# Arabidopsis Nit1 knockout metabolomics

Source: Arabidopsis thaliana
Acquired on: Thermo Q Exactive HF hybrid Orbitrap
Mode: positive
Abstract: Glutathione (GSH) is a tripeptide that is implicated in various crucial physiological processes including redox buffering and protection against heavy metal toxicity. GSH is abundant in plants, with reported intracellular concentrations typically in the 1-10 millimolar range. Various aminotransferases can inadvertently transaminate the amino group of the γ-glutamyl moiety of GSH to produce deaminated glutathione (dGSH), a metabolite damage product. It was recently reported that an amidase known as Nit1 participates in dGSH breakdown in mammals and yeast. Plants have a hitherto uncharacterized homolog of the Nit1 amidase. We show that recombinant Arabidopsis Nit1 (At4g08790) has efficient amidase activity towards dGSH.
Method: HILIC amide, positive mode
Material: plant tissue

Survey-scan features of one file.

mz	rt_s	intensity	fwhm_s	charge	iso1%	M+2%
88.0758	4	4.2e6	10	-	-	-
106.0500	4	6.1e5	2	-	-	-
146.0636	5	5.2e6	7	-	-	-
118.0653	5	1.9e6	3	-	-	-
92.0370	5	9.8e5	5	-	-	-
101.0792	8	5.6e5	3	-	-	-
146.0636	11	4.9e6	2	-	-	-
122.0966	11	7.8e5	3	-	-	-
118.0652	12	1.9e6	2	-	-	-
146.0636	14	4.7e6	2	-	-	-
122.0966	14	8.2e5	4	-	-	-
88.0758	15	4.1e6	7	-	-	-
118.0654	15	1.8e6	3	-	-	-
61.0399	15	1.5e6	2	-	-	-
146.0635	16	4.5e6	2	-	-	-
118.0652	16	1.8e6	2	-	-	-
163.1330	17	2.5e6	8	-	-	-
214.0803	17	7.3e5	7	-	-	-
114.0915	17	6.0e5	4	-	-	-
88.0758	19	4.0e6	3	-	-	-
92.0370	19	1.3e6	3	-	-	-
118.0652	20	1.9e6	6	-	-	-
74.0965	21	7.7e5	4	-	-	-
84.0445	22	6.0e5	9	-	-	-
61.0399	23	1.5e6	11	-	-	-
88.0758	24	4.1e6	6	-	-	-
122.0965	25	7.5e5	3	-	-	-
74.0965	25	6.6e5	3	-	-	-
118.0652	26	2.0e6	9	-	-	-
106.0500	26	5.6e5	2	-	-	-
146.0635	26	5.0e6	31	-	-	-
130.0500	26	2.0e6	28	-	-	-
74.0965	27	6.5e5	3	-	-	-
61.0399	28	1.4e6	2	-	-	-
114.0915	28	6.6e5	12	-	-	-
170.1177	30	3.8e6	39	-	-	-
92.0370	30	1.2e6	2	-	-	-
122.0965	30	8.6e5	5	-	-	-
141.0005	31	1.7e6	41	-	-	-
74.0965	31	6.8e5	8	-	-	-
88.0758	32	4.1e6	7	-	-	-
114.0915	32	6.4e5	3	-	-	-
122.0965	34	7.5e5	2	-	-	-
116.0707	36	7.7e5	3	-	-	-
114.0915	36	6.5e5	9	-	-	-
118.0652	37	1.9e6	3	-	-	-
122.0965	39	8.4e5	6	-	-	-
116.0707	39	8.2e5	4	-	-	-
101.0795	39	5.6e5	4	1	4	-
61.0399	40	1.4e6	8	-	-	-
88.0758	41	4.0e6	5	-	-	-
118.0652	41	1.9e6	4	-	-	-
124.0870	41	5.5e5	2	-	-	-
118.0652	42	1.9e6	3	-	-	-
74.0965	42	6.9e5	5	-	-	-
130.0500	42	1.9e6	15	-	-	-
146.9805	42	1.3e6	19	-	-	-
106.0500	42	5.7e5	3	-	-	-
92.0370	43	1.3e6	2	1	7	-
61.0399	44	1.4e6	5	-	-	-
214.1018	45	5.9e5	8	-	-	-
88.0758	46	4.0e6	5	-	-	-
130.1592	46	1.7e6	15	-	-	-
124.0871	47	5.8e5	18	-	-	-
74.0965	47	6.4e5	8	-	-	-
135.0168	48	8.5e5	3	-	-	-
370.9799	48	5.7e5	2	-	-	-
144.9823	48	3.0e6	14	-	-	-
491.2926	48	1.0e6	2	1	28	-
88.0758	49	4.0e6	2	-	-	-
214.0803	49	8.0e5	14	-	-	-
118.0653	49	1.9e6	5	-	-	-
610.1850	52	1.0e6	2	1	59	42
708.5126	52	6.7e5	2	1	43	-
118.0653	52	1.9e6	6	-	-	-
462.1471	52	6.7e5	2	1	35	20
871.5741	52	6.2e5	2	1	54	18
419.3160	53	3.1e6	2	1	25	-
608.5254	53	6.5e5	2	1	44	-
371.3160	53	2.6e6	2	1	23	-
391.2847	53	1.9e6	2	1	26	-
518.3693	53	1.4e6	2	1	30	-
404.3377	53	9.7e5	2	1	25	-
149.0235	53	9.6e5	1	-	-	-
388.3426	53	8.9e5	2	1	29	-
397.2356	54	1.9e6	2	1	19	3
381.2615	54	1.4e6	2	1	22	-
173.0811	54	5.5e5	2	-	-	-
385.1992	54	4.9e6	2	1	18	6
155.0704	54	4.9e6	2	1	8	-
369.2251	54	3.6e6	2	1	20	-
229.1438	54	2.1e6	2	1	12	-
392.3011	54	2.0e6	2	1	24	-
273.1700	54	1.5e6	2	1	14	-
91.0654	54	1.2e6	2	-	-	-
111.0442	54	9.0e5	3	-	-	-
91.0673	54	6.8e5	2	-	-	-
303.2168	54	5.4e5	2	-	-	-
149.0235	55	4.8e6	2	1	9	-
607.2921	55	4.8e6	2	1	41	7
205.0862	55	1.4e6	2	1	14	-
231.1593	55	1.3e6	2	-	-	-
248.0531	55	1.1e6	2	-	-	-
313.1436	55	9.2e5	2	-	-	-
186.1313	55	8.3e5	2	-	-	-
269.2479	55	8.0e5	2	-	-	-
229.1801	55	1.8e6	2	1	17	-
227.2008	55	1.4e6	2	1	15	-
399.2512	55	1.3e6	2	-	-	-
246.2068	55	7.5e5	2	-	-	-
284.2951	55	6.6e5	2	-	-	-
267.1723	55	9.9e5	2	-	-	-
376.1758	55	7.9e5	2	-	-	-
149.0599	55	7.7e5	2	-	-	-
420.4052	55	7.4e5	2	-	-	-
332.1497	55	5.4e5	2	1	36	-
146.0636	56	4.6e6	9	-	-	-
340.2485	56	7.9e5	2	-	-	-
253.1801	56	6.2e5	2	-	-	-
277.1282	56	7.2e5	2	-	-	-
236.1130	56	6.7e5	2	-	-	-
230.1754	56	6.7e5	3	-	-	-
269.2016	56	6.5e5	2	-	-	-
568.4280	56	5.5e5	2	1	43	-
318.1097	57	2.8e6	2	1	17	-
364.1151	57	2.2e6	2	1	22	-
130.0500	57	1.8e6	7	1	15	-
675.6771	57	1.6e6	2	1	45	-
348.1203	57	1.2e6	4	1	17	-
218.1212	57	1.1e6	2	-	-	-
191.1432	57	8.1e5	2	-	-	-
181.1224	57	7.6e5	4	-	-	-
211.1332	57	7.1e5	9	-	-	-
254.2117	57	6.6e5	3	-	-	-
227.0552	57	6.4e5	2	-	-	-
289.1339	57	5.6e5	3	-	-	-
336.3264	57	5.6e5	2	-	-	-
187.1265	57	5.2e6	2	-	-	-
169.1225	57	4.0e6	2	1	9	10
158.1541	57	3.9e6	2	1	10	-
208.1699	57	2.4e6	2	1	11	-
209.1539	57	1.6e6	3	1	16	-
247.2270	57	1.2e6	2	-	-	-
209.1778	57	9.9e5	2	-	-	-
264.2536	57	8.7e5	2	-	-	-
408.3089	57	8.5e5	2	-	-	-
310.3107	57	8.3e5	2	-	-	-
424.2828	57	8.1e5	2	-	-	-
95.0493	57	7.0e5	3	-	-	-
221.1321	57	6.6e5	2	-	-	-
173.1327	57	6.3e5	2	-	-	-
195.1019	57	5.8e5	3	-	-	-
227.1279	57	5.7e5	3	-	-	-
146.0635	58	4.1e6	4	-	-	-
144.9823	58	3.0e6	8	-	-	-
291.1021	58	2.5e6	2	1	10	12
160.0758	58	2.4e6	3	1	9	-
220.0971	58	2.0e6	2	-	-	-
176.0708	58	1.4e6	2	-	-	-
192.1385	58	1.4e6	2	1	12	-
256.1546	58	8.9e5	4	-	-	-
210.1103	58	8.8e5	3	-	-	-
153.0911	58	8.7e5	4	-	-	-
202.1440	58	8.3e5	3	-	-	-
167.1069	58	8.0e5	3	-	-	-
394.3169	58	6.7e5	2	-	-	-
354.3373	58	6.4e5	2	-	-	-
198.1491	58	6.4e5	2	-	-	-
236.0920	58	6.2e5	2	-	-	-
380.3374	58	5.8e5	1	-	-	-
200.1647	58	5.5e5	2	-	-	-
185.1175	58	5.4e5	3	-	-	-
170.1177	58	3.5e6	9	1	11	-
239.1280	58	1.9e6	2	-	-	-
118.0652	58	1.8e6	6	-	-	-
163.0755	58	1.0e6	2	-	-	-
172.1333	58	9.7e5	2	-	-	-
299.2585	58	8.1e5	2	-	-	-
306.1915	58	7.6e5	2	-	-	-
242.1390	58	7.3e5	3	-	-	-
452.3950	58	5.6e5	2	-	-	-
332.2799	59	3.4e6	2	1	21	-
191.1796	59	1.7e6	2	1	15	-
217.1073	59	1.7e6	2	-	-	-
205.0974	59	1.5e6	2	-	-	-
179.0639	59	1.4e6	2	-	-	-
183.0783	59	1.0e6	2	-	-	-
424.3638	59	8.9e5	2	-	-	-
234.1339	59	8.0e5	2	-	-	-
169.0861	59	7.1e5	3	-	-	-
135.1169	59	6.5e5	2	-	-	-
438.3794	59	6.4e5	2	-	-	-
420.1782	59	5.8e5	2	-	-	-
274.2017	59	5.4e5	2	-	-	-
130.0653	59	1.5e6	7	-	-	-
376.3062	59	1.3e6	2	1	18	-
153.1275	60	1.3e6	2	-	-	-
422.3745	60	1.1e6	2	-	-	-
73.0647	60	9.2e5	2	-	-	-
191.0817	60	8.2e5	2	-	-	-
468.3900	60	8.6e5	2	1	24	-
197.1174	60	7.4e5	5	1	14	-
73.0649	61	4.6e6	2	-	-	-
116.0530	61	2.1e6	2	-	-	-
225.9781	61	1.9e6	2	-	-	-
258.1339	61	1.8e6	2	-	-	-
201.0660	61	1.2e6	2	-	-	-
289.2529	61	1.1e6	2	1	22	-
164.0563	61	9.6e5	2	-	-	-
227.9764	61	7.9e5	2	-	-	-
189.1487	61	7.6e5	2	-	-	-
256.2274	61	7.6e5	2	-	-	-
554.5148	61	5.6e5	2	1	35	-
88.0758	61	3.8e6	6	-	-	-
201.0483	61	2.2e6	2	-	-	-
183.0654	61	1.5e6	2	-	-	-
149.0599	61	1.3e6	2	-	-	-
211.0967	61	1.1e6	2	-	-	-
117.0911	61	9.5e5	2	-	-	-
109.1013	61	8.1e5	3	-	-	-
124.0870	61	8.0e5	5	-	-	-
263.0818	61	7.7e5	1	-	-	-
421.1334	61	6.3e5	2	-	-	-
136.0758	61	6.2e5	2	-	-	-
180.1595	62	4.9e6	2	1	7	-
107.0704	62	2.5e6	2	-	-	-
225.1964	62	1.4e6	2	-	-	-
89.0598	62	1.1e6	4	-	-	-
512.4161	62	9.3e5	2	-	-	-
600.4175	62	8.6e5	2	1	52	16
432.2385	62	1.2e6	2	1	25	-
250.1779	62	1.0e6	2	-	-	-
211.1695	62	1.0e6	2	-	-	-
193.1589	62	9.1e5	2	1	15	-
391.1228	62	9.0e5	2	1	25	-
415.2119	62	8.8e5	2	-	-	-
266.1522	62	7.8e5	2	-	-	-
318.1239	62	7.3e5	2	-	-	-
273.2538	62	6.5e5	2	-	-	-
95.0856	62	6.3e5	4	-	-	-
447.1336	62	5.7e5	2	-	-	-
223.0603	63	4.8e6	2	1	12	-
204.1418	63	3.9e6	2	-	-	-
187.1153	63	2.3e6	2	-	-	-
146.0602	63	2.3e6	2	1	8	-
556.4421	63	7.0e5	2	1	34	-
277.0839	63	6.8e5	2	-	-	-
284.1857	63	6.8e5	3	-	-	-
279.0936	63	6.3e5	2	-	-	-
214.1802	63	4.3e6	2	1	12	-
221.0746	63	1.5e6	2	-	-	-
203.0817	63	1.2e6	2	-	-	-
236.0927	64	4.7e6	3	-	-	-
166.1439	64	3.7e6	2	1	7	-
176.0707	64	2.8e6	2	-	-	-
183.1017	64	2.3e6	2	-	-	-
363.1596	64	1.8e6	2	-	-	-
364.1654	64	1.2e6	2	-	-	-
156.0843	64	6.2e5	2	-	-	-
235.1365	64	2.4e6	2	-	-	-
200.1649	64	1.8e6	1	-	-	-
190.1261	64	9.4e5	1	-	-	-
142.1228	64	7.6e5	5	-	-	-
106.0500	64	5.5e5	16	-	-	-
118.0652	65	2.3e6	8	-	-	-
198.6739	65	2.1e6	2	-	-	-
425.2270	65	2.0e6	2	1	22	-
205.6692	65	1.9e6	2	-	-	-
204.5522	65	1.1e6	2	-	-	-
199.7430	65	1.0e6	2	-	-	-
260.1794	65	9.4e5	2	-	-	-
275.2155	65	6.3e5	2	-	-	-
201.3405	65	5.8e5	2	-	-	-
251.1856	65	2.1e6	3	-	-	-
403.2449	65	1.8e6	2	-	-	-
187.1024	65	1.4e6	2	-	-	-
63.9984	65	1.0e6	4	-	-	-
201.3365	65	6.5e5	3	-	-	-
69.0703	65	6.3e5	2	-	-	-
202.9206	65	6.2e5	2	-	-	-
96.0810	65	6.1e5	2	-	-	-
237.0699	66	1.0e6	2	-	-	-
121.1013	66	6.3e5	3	-	-	-
135.1016	66	1.4e6	2	-	-	-
173.0711	66	6.9e5	2	-	-	-
194.0472	66	6.6e5	2	-	-	-
242.1754	66	6.0e5	1	-	-	-
179.0349	67	2.3e6	2	-	-	-
130.0653	67	1.7e6	4	-	-	-
361.1121	67	1.5e6	2	-	-	-
131.0605	67	1.3e6	2	-	-	-
391.1229	67	1.2e6	2	-	-	-
71.9905	67	1.1e6	2	-	-	-
277.1186	67	8.1e5	2	-	-	-
118.0685	67	6.9e5	1	-	-	-
91.0543	67	5.4e5	4	-	-	-
124.1122	67	4.6e6	2	-	-	-
119.0527	67	4.2e6	2	-	-	-
233.1684	67	3.0e6	2	-	-	-
210.0926	67	2.5e6	2	-	-	-
189.1099	67	2.0e6	2	-	-	-
226.0663	67	1.9e6	2	-	-	-
430.0982	67	1.2e6	2	-	-	-
223.0936	67	1.0e6	2	-	-	-
607.2917	67	9.7e5	2	1	46	-
231.0937	67	9.7e5	2	-	-	-
117.1023	67	7.9e5	2	-	-	-
229.1438	67	7.3e5	2	-	-	-
390.1669	67	6.6e5	2	-	-	-
98.0602	67	5.7e5	2	-	-	-
172.1333	68	4.0e6	3	1	9	-
461.3640	68	8.2e5	2	-	-	-
145.0683	68	7.9e5	2	-	-	-
105.0370	68	7.7e5	2	-	-	-
109.1014	68	7.2e5	2	-	-	-
155.1068	68	5.9e5	3	-	-	-
332.1397	68	5.9e5	2	-	-	-
94.0653	68	1.7e6	2	-	-	-
111.1169	68	1.2e6	2	-	-	-
269.1750	68	9.5e5	2	-	-	-
416.2678	68	7.5e5	2	-	-	-
286.2015	68	6.8e5	2	-	-	-
80.0495	68	5.2e6	1	1	5	-
180.0690	68	3.6e6	2	-	-	-
230.2118	68	2.1e6	2	-	-	-
483.3770	68	1.3e6	2	-	-	-
159.1129	68	1.2e6	2	-	-	-
216.1054	68	1.0e6	2	-	-	-
203.0817	68	9.9e5	2	-	-	-
364.1659	68	7.1e5	2	-	-	-
87.0264	69	2.7e6	2	-	-	-
196.0769	69	8.5e5	2	-	-	-
219.1528	69	5.4e5	2	-	-	-
334.1553	69	3.4e6	2	-	-	-
110.0965	69	8.7e5	2	-	-	-
158.1177	69	7.8e5	3	-	-	-
84.0445	69	6.3e5	7	-	-	-
469.3616	69	5.9e5	2	-	-	-
83.0492	69	5.6e5	3	-	-	-
175.0944	69	5.5e5	2	-	-	-
193.1437	70	2.7e6	2	1	10	-
304.1448	70	1.8e6	2	1	21	-
505.3901	70	1.3e6	2	2	57	-
188.1279	70	1.3e6	7	-	-	-
116.0707	70	1.1e6	7	-	-	-
117.1024	70	8.0e5	2	-	-	-
217.0974	70	7.4e5	2	-	-	-
210.1703	70	6.7e5	2	-	-	-
350.0996	70	6.3e5	2	-	-	-
426.3246	70	6.2e5	2	2	46	-
307.0970	70	4.7e6	2	1	12	13
170.1177	70	2.6e6	6	1	10	-
138.1126	70	2.5e6	2	-	-	-
559.1928	70	1.7e6	2	-	-	-
193.0895	70	1.2e6	2	-	-	-
146.9804	70	1.1e6	8	-	-	-
89.0598	70	9.7e5	2	-	-	-
436.3090	70	5.7e5	2	-	-	-
117.0370	71	4.2e6	2	-	-	-
88.0758	71	3.8e6	5	-	-	-
177.0945	71	3.4e6	3	1	9	-
244.1911	71	1.8e6	2	-	-	-
96.0807	71	1.6e6	2	-	-	-
527.4032	71	1.3e6	2	-	-	-
542.1660	71	1.0e6	2	-	-	-
448.3376	71	6.4e5	2	2	61	-
144.9823	71	2.4e6	7	-	-	-
465.1661	71	1.4e6	3	-	-	-
97.0762	71	8.3e5	3	-	-	-
159.5233	71	6.4e5	1	-	-	-
161.0788	71	4.7e6	2	-	-	-
96.0809	71	4.5e6	2	1	7	-
195.1241	71	4.2e6	2	1	11	-
198.0352	71	2.8e6	2	-	-	-
115.0578	71	2.3e6	2	-	-	-
182.0613	71	2.3e6	2	-	-	-
177.1057	71	1.6e6	2	-	-	-
143.0527	71	1.5e6	2	-	-	-
161.0761	71	1.3e6	2	-	-	-
154.1229	71	1.2e6	2	-	-	-
112.0758	71	1.0e6	2	-	-	-
319.1513	71	9.5e5	2	-	-	-
186.1127	71	6.0e5	2	-	-	-
387.1442	71	5.4e5	2	-	-	-
126.0915	72	2.3e6	2	-	-	-
430.0985	72	2.2e6	2	-	-	-
549.4162	72	1.9e6	2	2	81	-
275.1248	72	1.4e6	2	-	-	-
458.3219	72	1.1e6	2	2	44	-
470.3507	72	8.2e5	2	-	-	-
413.0716	72	7.0e5	2	-	-	-
364.1658	72	7.0e5	2	-	-	-
61.0399	72	6.9e5	8	-	-	-
293.0813	72	5.5e5	3	-	-	-
119.0526	72	1.1e6	1	-	-	-
115.0755	72	9.0e5	2	-	-	-
334.1553	73	5.1e6	2	1	23	-
158.0964	73	2.8e6	3	-	-	-
92.0370	73	1.1e6	7	-	-	-
189.0660	73	9.2e5	2	-	-	-
